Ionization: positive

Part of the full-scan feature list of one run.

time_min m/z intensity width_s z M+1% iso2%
10.49 452.208 4.3e1 7 - - -
10.49 128.954 3.1e1 4 - - -
10.52 100.511 2.5e1 3 - - -
10.53 110.019 2.4e1 9 - - -
10.53 115.967 1.8e1 11 - - -
10.54 143.959 1.4e1 6 - - -
10.57 261.213 7.0e1 7 - - -
10.57 701.297 6.3e1 6 - - -
10.57 158.000 2.7e1 4 - - -
10.58 367.125 4.9e1 8 - - -
10.58 659.319 3.0e1 4 - - -
10.58 702.272 2.0e1 6 - - -
10.59 577.237 3.6e1 7 - - -
10.59 704.260 3.0e1 3 - - -
10.59 158.007 2.2e1 5 - - -
10.59 315.181 2.1e1 6 - - -
10.60 275.190 6.3e1 6 - - -
10.60 113.969 4.9e1 4 - - -
10.60 677.321 2.6e1 6 - - -
10.61 695.351 6.5e1 4 - - -
10.61 141.960 3.8e1 12 - - -
10.62 497.280 3.6e1 5 - - -
10.62 515.286 2.6e1 5 - - -
10.62 111.523 2.2e1 28 - - -
10.62 578.239 1.4e1 6 - - -
10.63 731.233 5.9e1 5 1 50 -
10.63 368.124 2.4e1 6 - - -
10.63 130.013 1.9e1 7 - - -
10.63 704.784 1.4e1 3 - - -
10.64 304.291 1.8e1 4 - - -
10.65 336.245 3.7e1 6 - - -
10.65 100.509 1.7e1 5 - - -
10.65 468.278 3.2e1 4 - - -
10.69 158.002 3.0e1 12 - - -
10.69 143.957 1.2e1 3 - - -
10.70 186.952 2.9e1 4 - - -
10.75 412.183 1.7e1 6 - - -
10.76 520.284 6.5e1 3 - - -
10.76 115.970 2.3e1 4 - - -
10.82 184.984 2.3e1 5 - - -
10.83 112.519 1.7e1 7 - - -
10.83 130.009 1.6e1 11 - - -
10.84 158.962 7.1e1 14 - - -
10.86 520.228 5.4e1 4 - - -
10.86 110.022 2.7e1 19 - - -
10.86 112.524 1.7e1 7 - - -
10.86 775.363 1.5e1 4 - - -
10.87 130.970 3.7e1 17 - - -
10.88 113.019 1.2e1 4 - - -
10.89 186.960 3.7e1 5 - - -
10.91 775.349 1.9e1 4 - - -
10.92 158.002 2.8e1 4 - - -
10.93 143.964 2.3e1 7 - - -
10.93 100.513 3.0e1 27 - - -
10.94 113.967 5.3e1 26 - - -
10.95 279.209 2.3e1 5 - - -
10.95 1016.428 1.6e1 5 - - -
10.96 112.521 1.3e1 5 - - -
10.97 130.969 2.5e1 9 - - -
10.98 154.990 1.3e1 6 - - -
10.98 130.012 1.5e1 6 - - -
10.99 139.990 3.1e1 9 - - -
10.99 331.113 1.7e1 5 - - -
11.00 113.969 4.1e1 20 - - -
11.00 141.957 2.9e1 3 - - -
11.00 351.125 2.4e1 5 - - -
11.00 348.119 2.2e1 5 - - -
11.00 113.018 1.3e1 4 - - -
11.02 775.372 2.7e1 5 - - -
11.02 101.072 1.5e1 5 - - -
11.03 115.970 2.2e1 4 - - -
11.03 1016.460 1.6e1 5 - - -
11.04 143.962 2.0e1 9 - - -
11.05 130.972 2.7e1 8 - - -
11.05 241.878 1.2e1 5 - - -
11.06 141.959 3.7e1 5 - - -
11.07 130.007 1.9e1 5 - - -
11.09 701.308 4.9e1 7 - - -
11.09 263.222 1.6e1 6 - - -
11.10 1031.411 2.3e1 2 - - -
11.11 281.080 2.0e1 3 - - -
11.11 112.519 1.4e1 6 - - -
11.12 1011.425 2.9e1 6 - - -
11.12 461.156 2.6e1 5 - - -
11.12 563.134 2.3e1 5 - - -
11.12 600.129 1.6e1 4 - - -
11.12 413.184 1.3e1 4 - - -
11.13 300.971 2.1e1 3 - - -
11.13 696.359 1.5e1 4 - - -
11.13 992.381 1.4e1 4 - - -
11.14 559.134 6.0e1 8 1 48 -
11.14 259.198 3.2e1 8 - - -
11.14 307.179 2.5e1 4 - - -
11.14 229.041 1.8e1 8 - - -
11.15 1010.428 5.8e1 7 - - -
11.15 1031.388 3.5e1 6 - - -
11.15 470.214 3.0e1 5 - - -
11.15 1063.337 2.3e1 4 1 65 -
11.15 302.959 1.5e1 4 - - -
11.15 1067.322 1.4e1 4 - - -
11.16 558.131 6.3e1 6 - - -
11.16 184.981 2.0e1 6 - - -
11.17 158.005 2.1e1 6 - - -
11.18 532.174 1.8e1 3 - - -
11.19 110.020 2.6e1 6 - - -
11.20 100.512 2.7e1 19 - - -
11.20 128.956 2.0e1 5 - - -
11.21 141.962 3.3e1 14 - - -
11.21 1024.501 1.5e1 6 - - -
11.22 471.129 2.6e1 5 - - -
11.23 158.003 2.5e1 4 - - -
11.24 955.494 4.5e1 4 - - -
11.24 392.154 2.0e1 6 - - -
11.25 287.614 4.5e1 8 - - -
11.25 338.267 3.2e1 4 - - -
11.25 186.959 3.2e1 6 - - -
11.26 1061.546 2.8e1 4 - - -
11.26 534.174 2.8e1 3 - - -
11.26 154.990 1.7e1 7 - - -
11.26 335.152 2.2e1 6 - - -
11.26 115.969 1.9e1 12 - - -
11.26 278.618 1.8e1 3 - - -
11.26 289.619 1.7e1 4 - - -
11.26 130.009 1.3e1 14 - - -
11.27 1039.575 7.3e1 5 - - -
11.27 547.259 4.1e1 5 - - -
11.27 535.180 2.1e1 6 - - -
11.27 143.960 1.7e1 7 - - -
11.27 112.521 1.3e1 3 - - -
11.28 288.617 3.9e1 6 - - -
11.28 548.767 2.3e1 5 - - -
11.28 1120.500 2.1e1 3 - - -
11.29 632.147 5.8e1 6 - - -
11.29 278.612 2.1e1 7 - - -
11.29 1122.485 1.7e1 5 - - -
11.30 240.091 4.4e1 7 - - -
11.30 622.220 2.7e1 5 - - -
11.30 288.116 2.2e1 2 - - -
11.30 547.764 2.2e1 4 - - -
11.30 128.951 2.1e1 9 - - -
11.31 775.346 2.1e1 5 - - -
11.31 596.262 5.6e1 8 - - -
11.31 154.981 1.3e1 5 - - -
11.32 576.170 1.5e1 7 - - -
11.33 575.170 1.6e1 3 - - -
11.34 546.319 6.4e1 6 - - -
11.34 184.983 1.8e1 4 - - -
11.35 113.969 4.4e1 10 - - -
11.35 562.243 3.0e1 3 - - -
11.35 499.275 1.3e1 6 - - -
11.36 532.310 7.5e1 7 - - -
11.36 633.157 7.0e1 4 - - -
11.36 471.186 1.9e1 6 - - -
11.36 515.287 1.9e1 3 - - -
11.37 113.018 1.2e1 12 - - -
11.37 775.361 2.2e1 3 - - -
11.38 511.237 3.4e1 5 - - -
11.38 544.232 3.1e1 5 - - -
11.38 539.254 3.1e1 7 - - -
11.38 440.245 1.7e1 5 - - -
11.39 275.193 3.5e1 5 - - -
11.40 141.966 3.7e1 2 - - -
11.41 315.173 1.4e1 4 - - -
11.42 111.523 2.1e1 10 - - -
11.42 130.969 2.0e1 4 - - -
11.43 112.522 1.5e1 5 - - -
11.45 143.960 2.0e1 4 - - -
11.45 111.986 1.3e1 12 - - -
11.46 315.185 2.4e1 5 - - -
11.46 368.285 1.2e1 2 - - -
11.47 505.219 5.0e1 9 - - -
11.47 275.188 3.8e1 6 - - -
11.47 561.149 3.5e1 4 - - -
11.47 560.142 3.3e1 4 - - -
11.47 558.125 2.8e1 5 - - -
11.47 955.497 2.3e1 4 - - -
11.48 982.447 5.6e1 4 1 58 -
11.48 985.469 3.5e1 4 - - -
11.48 1011.415 3.4e1 4 - - -
11.48 186.953 2.0e1 6 - - -
11.48 461.252 2.0e1 4 - - -
11.48 509.246 1.4e1 5 - - -
11.49 489.225 7.7e1 10 - - -
11.49 1013.446 2.7e1 5 - - -
11.50 460.255 5.1e1 6 - - -
11.50 158.960 4.9e1 12 - - -
11.50 534.171 2.7e1 5 - - -
11.50 469.083 1.9e1 5 - - -
11.50 410.170 1.8e1 5 - - -
11.51 984.469 6.5e1 7 - - -
11.51 500.244 3.3e1 7 - - -
11.51 642.207 1.5e1 7 - - -
11.52 997.527 2.9e1 3 - - -
11.53 563.146 3.6e1 5 - - -
11.53 1014.455 1.7e1 3 - - -
11.53 412.183 5.6e1 7 - - -
11.53 548.263 2.3e1 5 - - -
11.53 278.612 1.7e1 4 - - -
11.53 140.996 1.7e1 2 - - -
11.54 287.616 3.2e1 4 - - -
